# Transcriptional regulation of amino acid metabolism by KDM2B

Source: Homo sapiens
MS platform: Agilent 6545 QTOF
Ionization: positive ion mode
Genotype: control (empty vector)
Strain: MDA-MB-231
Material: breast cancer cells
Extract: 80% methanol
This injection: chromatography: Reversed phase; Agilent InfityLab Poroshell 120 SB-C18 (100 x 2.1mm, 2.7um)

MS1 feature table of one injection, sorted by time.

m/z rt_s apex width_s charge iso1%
686.883 557 1.7e5 4 2 86
398.138 557 1.5e5 5 - -
222.206 558 3.9e5 4 - -
262.201 558 3.0e5 6 - -
103.076 559 9.7e5 184 - -
155.118 559 2.7e5 18 - -
229.191 559 2.2e5 8 - -
809.080 560 6.6e5 5 3 125
781.444 560 1.6e5 6 1 39
814.410 560 2.5e5 5 3 129
311.122 562 7.6e5 5 - -
234.133 562 1.7e5 47 - -
290.597 562 1.6e5 10 3 66
355.063 562 1.6e5 22 - -
515.168 562 4.9e5 6 1 24
86.097 562 2.4e5 21 - -
262.164 563 2.7e5 7 - -
321.597 564 8.1e5 16 - -
299.148 564 7.1e5 5 - -
316.175 564 5.5e5 5 1 19
758.919 564 1.8e5 4 2 51
370.202 564 1.7e5 4 1 26
759.169 564 1.5e5 5 - -
344.206 565 3.6e5 6 1 19
481.174 565 2.1e5 4 1 27
408.195 565 1.7e5 4 - -
355.112 566 9.1e5 5 - -
290.159 566 2.6e5 50 - -
273.216 566 1.8e5 5 - -
1121.988 566 1.7e5 5 - -
228.159 567 3.7e5 6 - -
503.268 567 3.1e5 4 3 61
169.133 567 5.7e5 15 - -
632.570 567 4.2e5 5 - -
632.820 567 3.4e5 5 - -
247.201 567 2.9e5 7 - -
632.318 567 2.6e5 5 - -
842.756 567 2.3e5 6 3 121
202.143 568 3.6e5 7 1 19
86.060 568 2.3e5 14 - -
184.133 568 2.2e5 8 - -
636.569 568 1.8e5 5 2 46
288.180 569 2.6e5 5 - -
280.175 569 4.6e5 5 - -
245.138 569 3.7e5 6 - -
227.127 570 2.1e5 11 - -
182.985 570 1.9e5 101 - -
135.080 571 7.6e5 5 - -
366.201 571 7.5e5 4 1 19
325.121 571 4.4e5 6 1 18
139.112 571 1.5e5 6 - -
288.195 572 2.3e5 113 - -
251.185 572 2.3e5 11 - -
335.221 572 1.2e6 4 2 32
652.412 572 4.2e5 4 1 27
262.201 572 2.4e5 6 - -
326.709 572 1.5e5 4 2 37
208.191 574 1.4e6 5 1 9
180.159 574 9.4e5 5 - -
107.071 574 3.9e5 5 - -
252.197 574 3.0e5 5 - -
295.941 575 9.4e5 9 3 61
285.265 575 3.5e5 9 3 69
619.271 575 3.1e5 4 2 81
90.092 575 3.0e5 511 - -
443.408 575 3.0e5 9 2 56
611.273 576 1.2e6 4 2 63
381.111 576 6.2e5 5 1 20
352.132 577 1.8e5 3 - -
775.415 577 5.1e5 4 3 111
582.065 577 4.5e5 4 2 37
581.813 577 3.2e5 4 2 94
161.096 577 2.3e5 6 - -
883.079 577 2.2e5 4 - -
320.206 577 2.0e5 86 - -
883.484 577 1.9e5 4 - -
375.098 578 4.4e5 5 - -
346.222 578 4.2e5 7 1 20
398.174 578 3.4e5 5 1 20
335.105 578 3.3e5 6 - -
1103.851 578 2.6e5 5 - -
883.283 578 2.5e5 4 - -
316.211 578 2.1e5 18 - -
369.111 578 1.9e5 4 - -
1103.599 578 1.8e5 5 2 109
237.075 579 1.8e5 5 - -
153.091 579 1.7e5 6 - -
183.078 580 1.2e6 7 1 14
254.102 580 1.1e6 4 - -
282.133 580 6.8e5 4 1 18
101.060 580 5.0e5 4 - -
290.196 580 3.7e5 16 - -
290.597 581 3.3e5 8 3 54
228.136 581 1.6e5 8 - -
262.164 581 3.8e5 16 1 13
213.112 581 3.0e5 10 - -
360.237 581 2.7e5 20 - -
304.211 581 1.6e5 6 1 17
195.087 582 3.2e5 16 - -
876.882 582 1.6e5 4 2 110
218.139 583 1.7e5 6 - -
662.880 584 2.4e5 4 2 93
643.341 585 3.6e5 4 2 74
663.130 585 2.8e5 4 2 44
169.086 586 7.6e5 6 - -
141.091 586 4.3e5 9 - -
113.060 586 4.1e5 6 - -
479.286 586 1.1e6 4 1 25
232.154 586 7.4e5 7 1 11
125.096 586 6.5e5 10 - -
204.123 586 2.4e5 6 1 25
236.185 587 1.1e6 5 1 11
101.060 587 9.3e5 5 - -
208.154 587 5.9e5 4 - -
151.111 587 5.7e5 8 - -
131.106 587 3.0e5 5 - -
303.227 587 2.6e5 6 - -
93.070 587 2.3e5 9 - -
357.235 588 8.5e5 5 2 35
258.170 588 4.1e5 6 - -
246.206 589 2.6e5 8 1 15
213.159 589 2.1e5 15 - -
112.112 589 1.5e5 37 - -
893.480 589 1.3e6 4 2 95
179.063 589 1.1e6 399 - -
404.264 589 2.6e5 22 1 21
153.127 589 2.1e5 16 - -
144.065 589 1.6e5 276 - -
309.228 590 8.0e5 4 1 17
211.096 590 2.5e5 5 - -
256.154 590 1.8e5 6 - -
117.102 592 4.1e5 92 - -
316.273 592 1.7e5 3 2 37
215.127 593 3.9e5 13 - -
485.308 593 2.6e5 4 3 51
260.185 593 6.1e5 9 1 14
555.286 593 5.3e5 5 1 25
376.233 593 4.6e5 11 - -
348.201 593 2.4e5 45 - -
229.143 593 2.3e5 8 - -
195.101 594 1.9e5 4 - -
111.081 595 1.8e5 61 - -
187.126 596 1.4e6 205 - -
248.149 596 2.6e5 13 - -
217.143 596 9.4e5 6 1 13
518.260 596 6.5e5 4 2 47
189.112 596 5.8e5 6 - -
868.138 596 5.5e5 5 3 134
464.373 596 4.9e5 265 1 31
203.127 596 4.9e5 7 - -
153.091 596 1.8e5 19 - -
296.084 597 6.7e5 5 1 14
243.087 598 4.5e5 5 - -
400.122 598 1.0e6 6 1 24
377.045 598 7.6e5 5 1 23
290.159 598 3.5e5 8 - -
486.006 598 2.2e5 5 1 28
304.175 599 2.0e5 23 1 16
420.319 600 3.5e5 160 - -
183.101 600 1.8e5 57 - -
379.248 601 5.4e5 4 2 34
136.021 601 3.2e5 5 - -
404.227 601 1.6e5 8 - -
657.383 601 1.7e5 4 2 58
358.222 601 1.6e5 40 - -
552.291 602 1.3e6 5 3 102
827.931 602 3.0e5 4 2 106
134.996 603 4.2e5 145 - -
230.175 604 2.6e5 14 - -
195.138 604 2.3e5 19 1 13
213.148 604 2.3e5 7 - -
258.206 605 2.2e5 13 - -
234.206 607 3.6e5 4 - -
190.144 608 3.9e5 6 - -
173.117 608 2.3e5 6 - -
478.106 610 5.3e5 5 1 23
388.232 610 1.8e5 120 - -
297.089 610 1.8e5 5 - -
808.437 610 2.0e5 4 3 89
452.202 611 2.0e5 5 - -
755.407 611 1.9e5 4 3 126
257.138 611 1.5e5 14 - -
606.832 611 1.5e5 4 - -
316.211 612 1.8e5 6 - -
334.222 613 5.3e5 7 1 17
262.164 613 3.7e5 8 1 13
306.191 613 3.1e5 20 1 14
450.168 613 2.5e5 4 1 26
652.585 613 2.4e5 4 - -
290.196 613 2.3e5 38 1 17
528.145 613 2.0e5 6 1 26
652.333 613 1.8e5 4 2 101
163.075 613 1.5e6 9 1 10
304.211 613 4.0e5 16 - -
401.261 613 3.6e5 4 2 39
200.164 613 2.4e5 3 - -
903.449 613 2.3e5 5 2 106
512.811 613 2.2e5 5 2 62
83.086 614 4.2e5 167 - -
425.784 614 4.2e5 5 2 57
